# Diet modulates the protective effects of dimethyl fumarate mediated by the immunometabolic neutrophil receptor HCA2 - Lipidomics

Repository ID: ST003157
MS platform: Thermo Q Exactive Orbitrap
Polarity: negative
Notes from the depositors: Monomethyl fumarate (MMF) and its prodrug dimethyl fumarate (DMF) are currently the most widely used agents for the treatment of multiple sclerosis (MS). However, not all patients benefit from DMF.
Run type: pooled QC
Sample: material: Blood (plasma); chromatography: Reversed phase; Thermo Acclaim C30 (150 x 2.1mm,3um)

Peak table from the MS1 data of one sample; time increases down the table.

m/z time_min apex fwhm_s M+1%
361.1623 1.17 7.5e4 4 -
1178.6425 1.20 3.2e5 13 -
1475.7928 1.23 5.2e5 17 87
1519.8194 1.23 4.4e5 13 97
558.8088 1.23 4.2e5 10 -
1607.8699 1.23 3.4e5 14 -
1564.8464 1.23 3.3e5 10 83
594.8415 1.23 2.8e5 10 -
1665.8267 1.23 2.2e5 10 -
1577.7751 1.23 2.1e5 13 74
1621.8004 1.23 2.1e5 11 73
1667.8311 1.23 1.2e5 10 -
1710.8537 1.23 1.1e5 9 -
1431.7674 1.25 5.1e5 15 64
1387.7416 1.25 4.9e5 15 -
1343.7145 1.25 4.7e5 13 61
510.8794 1.25 4.4e5 8 -
490.8220 1.25 4.3e5 8 -
502.8476 1.25 3.7e5 8 -
1299.6888 1.25 3.7e5 13 -
526.8529 1.25 3.5e5 5 -
1255.6628 1.25 3.0e5 13 -
1652.9020 1.25 2.7e5 10 -
1609.8734 1.25 2.3e5 14 -
1533.7475 1.25 2.0e5 10 -
1167.6109 1.25 1.9e5 10 -
442.8916 1.25 1.9e5 8 -
1445.6981 1.25 1.7e5 10 -
1739.9496 1.25 1.7e5 10 -
1535.7493 1.25 1.5e5 10 -
1491.7242 1.25 1.2e5 10 -
542.8274 1.25 1.2e5 8 -
444.6729 1.28 7.0e5 8 -
518.6056 1.28 5.7e5 8 -
578.5611 1.28 5.7e5 8 -
520.6025 1.28 5.5e5 8 -
498.7648 1.28 5.1e5 8 -
502.6318 1.28 4.7e5 8 -
460.6470 1.28 4.6e5 8 -
504.6287 1.28 4.6e5 8 -
458.6499 1.28 4.5e5 8 -
442.6761 1.28 4.4e5 8 -
462.6442 1.28 4.1e5 8 -
500.6349 1.28 4.1e5 8 -
516.6084 1.28 4.0e5 8 -
268.7999 1.28 3.5e5 8 -
1478.7947 1.28 2.3e5 10 -
1211.6384 1.28 2.2e5 13 77
446.6698 1.28 2.2e5 8 -
359.1184 1.28 1.7e5 8 -
1302.6924 1.28 1.5e5 10 -
395.0952 1.32 4.0e5 13 -
256.1086 1.32 1.8e5 8 -
1257.6651 1.32 1.4e5 13 -
321.0430 1.37 3.0e5 17 -
333.0068 1.37 1.7e5 13 -
357.0289 1.41 5.9e5 13 -
428.1110 1.41 5.1e5 11 -
393.2544 1.41 4.4e5 11 -
351.0211 1.41 3.7e5 11 -
373.0029 1.41 3.6e5 8 -
366.9854 1.41 3.0e5 11 -
316.0420 1.41 3.0e5 13 -
352.9965 1.41 2.8e5 8 -
281.1391 1.41 2.6e5 11 -
368.9842 1.41 1.5e5 15 -
496.2733 1.45 4.9e5 13 -
361.2015 1.45 2.7e5 11 -
273.0725 1.45 2.1e5 16 -
291.0659 1.45 1.6e5 11 -
439.2463 1.51 7.2e5 13 -
347.0026 1.51 5.1e5 23 -
449.2751 1.51 3.6e5 13 -
279.1269 1.51 3.5e5 8 -
348.9987 1.51 1.8e5 28 -
283.1547 1.55 3.7e5 22 -
331.1911 1.55 2.8e5 10 -
403.2692 1.55 1.3e5 13 -
453.2853 1.58 2.3e5 10 -
556.3258 1.58 1.8e5 12 -
725.0226 1.58 1.7e5 10 -
747.0049 1.58 1.6e5 9 -
649.1208 1.58 1.1e5 10 -
693.0837 1.58 8.2e4 17 -
497.1669 1.62 3.8e5 13 25
405.2639 1.62 2.9e5 13 36
365.0230 1.62 2.5e5 10 -
687.0689 1.62 1.6e5 17 -
367.0199 1.62 1.4e5 7 -
309.0405 1.62 1.3e5 10 -
703.0389 1.62 1.2e5 20 -
698.9107 1.62 6.6e4 15 -
300.0046 1.67 6.9e5 38 13
341.9991 1.67 5.5e5 40 -
681.0559 1.67 1.3e5 25 -
438.2127 1.67 1.2e5 12 -
658.0678 1.67 1.0e5 22 -
696.0179 1.67 7.5e4 11 -
315.0412 1.70 6.7e5 47 -
395.2433 1.70 4.7e5 12 21
